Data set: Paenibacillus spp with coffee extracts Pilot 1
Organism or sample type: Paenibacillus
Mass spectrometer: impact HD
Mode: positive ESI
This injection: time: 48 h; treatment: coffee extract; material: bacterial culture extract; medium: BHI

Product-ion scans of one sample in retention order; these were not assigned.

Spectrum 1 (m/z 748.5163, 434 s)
"mass","Rel. Int."
"88.076","0.010"
"157.096","0.017"
"194.981","0.007"
"228.966","0.012"
"240.951","0.005"
"519.256","0.011"
"685.435","0.018"
"686.448","0.008"
"719.493","0.144"
"719.997","0.082"
"720.496","0.036"
"720.993","0.006"
"722.150","0.005"
"746.476","0.005"
"746.827","0.005"
"748.516","1.000"

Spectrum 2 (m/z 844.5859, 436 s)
"mass","Rel. Int."
"117.059","0.015"
"157.076","0.006"
"175.107","0.011"
"186.102","0.006"
"748.514","0.008"
"750.021","0.006"
"770.520","0.006"
"784.852","0.009"
"785.202","0.016"
"785.524","0.006"
"808.033","0.005"
"818.887","0.010"
"819.217","0.015"
"819.876","0.008"
"820.219","0.009"
"840.590","0.006"
"841.083","0.007"
"844.585","1.000"

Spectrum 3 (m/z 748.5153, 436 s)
"mass","Rel. Int."
"157.095","0.011"
"214.946","0.008"
"215.143","0.006"
"254.966","0.005"
"519.253","0.008"
"685.439","0.008"
"719.494","0.036"
"719.996","0.029"
"720.494","0.007"
"746.169","0.007"
"746.835","0.006"
"748.515","1.000"

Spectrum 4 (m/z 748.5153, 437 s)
"mass","Rel. Int."
"157.096","0.012"
"519.257","0.005"
"685.431","0.005"
"719.493","0.010"
"719.999","0.010"
"748.514","1.000"

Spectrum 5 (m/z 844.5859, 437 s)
"mass","Rel. Int."
"621.419","0.008"
"685.439","0.008"
"748.511","0.015"
"749.011","0.020"
"749.510","0.008"
"750.021","0.010"
"771.027","0.009"
"784.862","0.013"
"785.194","0.012"
"785.532","0.014"
"818.880","0.019"
"819.218","0.018"
"819.563","0.017"
"819.886","0.011"
"840.583","0.008"
"840.834","0.010"
"841.591","0.009"
"844.585","1.000"

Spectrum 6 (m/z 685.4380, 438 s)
"mass","Rel. Int."
"172.954","0.007"
"176.046","0.006"
"186.972","0.008"
"214.947","0.011"
"228.964","0.010"
"254.969","0.007"
"519.263","0.010"
"520.256","0.005"
"681.953","0.007"
"682.454","0.008"
"682.789","0.021"
"683.121","0.026"
"683.460","0.022"
"685.437","1.000"

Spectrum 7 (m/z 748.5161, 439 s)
"mass","Rel. Int."
"157.096","0.013"
"228.964","0.005"
"519.260","0.007"
"685.430","0.007"
"727.493","0.006"
"746.170","0.006"
"746.498","0.008"
"748.515","1.000"

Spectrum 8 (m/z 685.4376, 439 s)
"mass","Rel. Int."
"176.039","0.010"
"184.865","0.005"
"214.948","0.009"
"228.964","0.011"
"329.228","0.005"
"519.258","0.013"
"520.258","0.006"
"590.736","0.005"
"682.445","0.009"
"682.789","0.023"
"683.123","0.022"
"683.333","0.007"
"683.447","0.027"
"683.788","0.007"
"685.437","1.000"

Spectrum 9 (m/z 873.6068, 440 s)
"mass","Rel. Int."
"186.101","0.011"
"233.157","0.008"
"679.455","0.010"
"748.515","0.019"
"749.017","0.023"
"749.516","0.012"
"818.877","0.012"
"819.216","0.015"
"819.551","0.028"
"843.570","0.009"
"844.090","0.017"
"844.587","0.082"
"845.088","0.052"
"845.594","0.010"
"853.242","0.018"
"853.581","0.010"
"869.868","0.012"
"873.606","1.000"

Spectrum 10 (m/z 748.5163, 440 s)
"mass","Rel. Int."
"157.096","0.009"
"685.439","0.006"
"746.167","0.007"
"746.501","0.006"
"748.516","1.000"

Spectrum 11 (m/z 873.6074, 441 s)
"mass","Rel. Int."
"117.058","0.007"
"175.109","0.008"
"748.511","0.011"
"749.018","0.024"
"749.523","0.007"
"777.549","0.007"
"818.880","0.011"
"819.217","0.017"
"836.567","0.011"
"843.574","0.010"
"844.076","0.008"
"844.582","0.034"
"845.082","0.014"
"845.583","0.007"
"853.572","0.008"
"854.240","0.007"
"855.094","0.007"
"873.607","1.000"

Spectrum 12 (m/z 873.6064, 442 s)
"mass","Rel. Int."
"117.058","0.011"
"175.110","0.011"
"233.154","0.006"
"748.515","0.013"
"749.019","0.013"
"749.525","0.011"
"819.223","0.012"
"819.548","0.012"
"844.580","0.021"
"845.086","0.011"
"852.907","0.010"
"853.237","0.012"
"853.568","0.011"
"853.909","0.007"
"854.855","0.007"
"869.869","0.007"
"870.103","0.009"
"873.607","1.000"

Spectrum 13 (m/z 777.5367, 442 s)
"mass","Rel. Int."
"116.111","0.009"
"157.096","0.014"
"254.964","0.012"
"721.482","0.014"
"721.820","0.015"
"722.155","0.010"
"748.516","0.222"
"749.015","0.184"
"749.521","0.058"
"750.020","0.013"
"755.504","0.036"
"755.842","0.027"
"756.177","0.026"
"774.857","0.017"
"775.187","0.030"
"775.516","0.018"
"775.853","0.017"
"777.536","1.000"

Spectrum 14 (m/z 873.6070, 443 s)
"mass","Rel. Int."
"117.061","0.010"
"175.108","0.008"
"186.099","0.011"
"447.291","0.007"
"748.504","0.009"
"778.038","0.009"
"819.219","0.011"
"819.550","0.010"
"836.564","0.008"
"844.579","0.011"
"852.900","0.014"
"853.241","0.013"
"853.587","0.008"
"854.592","0.008"
"854.849","0.007"
"855.088","0.012"
"855.342","0.008"
"873.605","1.000"

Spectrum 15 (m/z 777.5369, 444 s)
"mass","Rel. Int."
"116.110","0.008"
"157.097","0.009"
"254.964","0.009"
"721.488","0.009"
"721.813","0.015"
"748.517","0.107"
"749.017","0.082"
"749.516","0.028"
"755.515","0.018"
"755.850","0.023"
"756.177","0.015"
"756.511","0.013"
"774.850","0.016"
"775.192","0.023"
"775.520","0.027"
"775.597","0.008"
"775.853","0.017"
"777.536","1.000"

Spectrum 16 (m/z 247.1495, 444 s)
"mass","Rel. Int."
"107.028","0.108"
"120.049","0.033"
"124.056","1.000"
"125.055","0.066"
"148.059","0.257"
"165.089","0.134"

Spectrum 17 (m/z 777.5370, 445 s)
"mass","Rel. Int."
"99.048","0.007"
"116.112","0.007"
"157.095","0.019"
"186.973","0.005"
"215.143","0.006"
"254.967","0.010"
"748.513","0.046"
"749.016","0.036"
"749.520","0.006"
"755.507","0.016"
"755.845","0.026"
"756.176","0.015"
"756.513","0.012"
"774.856","0.020"
"775.187","0.036"
"775.518","0.025"
"775.858","0.023"
"777.537","1.000"

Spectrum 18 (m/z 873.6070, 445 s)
"mass","Rel. Int."
"117.060","0.016"
"175.109","0.013"
"186.102","0.009"
"214.948","0.007"
"228.961","0.008"
"389.247","0.008"
"777.543","0.008"
"778.044","0.011"
"778.542","0.009"
"800.052","0.006"
"800.559","0.007"
"818.880","0.008"
"836.574","0.012"
"852.905","0.007"
"853.236","0.015"
"854.847","0.009"
"872.096","0.006"
"873.606","1.000"

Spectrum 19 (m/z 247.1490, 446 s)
"mass","Rel. Int."
"83.023","0.045"
"107.028","0.078"
"124.056","1.000"
"125.059","0.139"
"148.058","0.331"
"149.062","0.032"
"165.090","0.102"
"189.089","0.038"

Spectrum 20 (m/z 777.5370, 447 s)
"mass","Rel. Int."
"99.046","0.008"
"116.111","0.006"
"157.096","0.014"
"215.144","0.007"
"228.968","0.007"
"254.965","0.005"
"748.516","0.006"
"749.021","0.009"
"755.506","0.015"
"755.841","0.011"
"756.180","0.011"
"756.511","0.007"
"774.860","0.019"
"775.191","0.022"
"775.523","0.025"
"775.859","0.014"
"777.537","1.000"

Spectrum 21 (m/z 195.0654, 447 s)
"mass","Rel. Int."
"83.022","0.046"
"110.038","0.199"
"111.023","0.031"
"123.012","0.130"
"138.037","1.000"
"139.044","0.039"
"195.065","0.254"

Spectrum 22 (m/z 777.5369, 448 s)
"mass","Rel. Int."
"157.095","0.011"
"214.946","0.005"
"215.141","0.006"
"755.510","0.009"
"755.845","0.008"
"756.180","0.007"
"756.516","0.006"
"774.853","0.028"
"775.191","0.029"
"775.526","0.033"
"775.857","0.014"
"777.536","1.000"

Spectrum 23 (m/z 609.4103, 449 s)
"mass","Rel. Int."
"104.957","0.021"
"172.955","0.031"
"184.865","0.016"
"186.973","0.036"
"214.946","0.015"
"228.961","0.025"
"240.951","0.014"
"254.967","0.015"
"282.265","0.025"
"299.290","0.027"
"309.320","0.027"
"310.302","0.017"
"313.180","0.016"
"327.325","0.014"
"565.569","0.018"
"590.399","0.019"
"607.327","0.015"
"609.409","1.000"

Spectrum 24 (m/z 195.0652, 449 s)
"mass","Rel. Int."
"109.008","0.112"
"110.038","0.292"
"123.011","0.179"
"128.077","0.048"
"138.038","1.000"
"139.042","0.100"
"195.065","0.253"

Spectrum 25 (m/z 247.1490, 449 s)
"mass","Rel. Int."
"83.023","0.063"
"107.028","0.076"
"124.057","1.000"
"125.058","0.071"
"148.059","0.268"
"165.087","0.108"
"166.981","0.035"

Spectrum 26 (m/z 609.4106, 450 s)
"mass","Rel. Int."
"104.960","0.025"
"117.060","0.014"
"172.955","0.032"
"176.039","0.023"
"214.951","0.015"
"228.966","0.021"
"240.947","0.021"
"254.965","0.036"
"268.985","0.011"
"282.265","0.017"
"299.292","0.016"
"310.299","0.014"
"323.147","0.014"
"327.326","0.015"
"590.730","0.012"
"607.321","0.011"
"607.410","0.014"
"609.410","1.000"

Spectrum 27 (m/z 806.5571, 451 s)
"mass","Rel. Int."
"104.959","0.014"
"157.098","0.015"
"172.955","0.019"
"214.947","0.019"
"240.951","0.016"
"519.256","0.015"
"772.023","0.014"
"777.539","0.355"
"778.036","0.295"
"778.541","0.101"
"779.039","0.018"
"780.183","0.017"
"789.540","0.020"
"790.208","0.019"
"804.208","0.058"
"804.540","0.078"
"804.872","0.056"
"806.557","1.000"

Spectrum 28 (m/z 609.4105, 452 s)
"mass","Rel. Int."
"90.940","0.014"
"104.958","0.012"
"172.953","0.017"
"175.105","0.011"
"176.041","0.011"
"186.972","0.027"
"191.003","0.009"
"214.949","0.025"
"228.965","0.023"
"240.947","0.027"
"254.965","0.018"
"282.265","0.012"
"327.317","0.008"
"438.286","0.010"
"535.369","0.009"
"590.395","0.009"
"607.327","0.012"
"609.410","1.000"

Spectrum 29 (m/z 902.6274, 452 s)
"mass","Rel. Int."
"172.954","0.014"
"186.099","0.011"
"233.155","0.012"
"240.950","0.024"
"254.965","0.012"
"389.244","0.010"
"777.540","0.026"
"778.036","0.019"
"778.536","0.009"
"823.884","0.013"
"829.063","0.012"
"865.594","0.015"
"866.094","0.010"
"872.594","0.021"
"873.109","0.016"
"873.603","0.039"
"874.102","0.021"
"902.627","1.000"

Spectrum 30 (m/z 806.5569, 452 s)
"mass","Rel. Int."
"99.045","0.013"
"157.096","0.020"
"172.954","0.009"
"176.040","0.012"
"214.947","0.010"
"240.951","0.017"
"244.939","0.010"
"519.258","0.019"
"777.537","0.244"
"778.038","0.174"
"778.540","0.037"
"779.043","0.020"
"789.532","0.009"
"789.870","0.014"
"804.208","0.023"
"804.540","0.043"
"804.875","0.041"
"806.556","1.000"
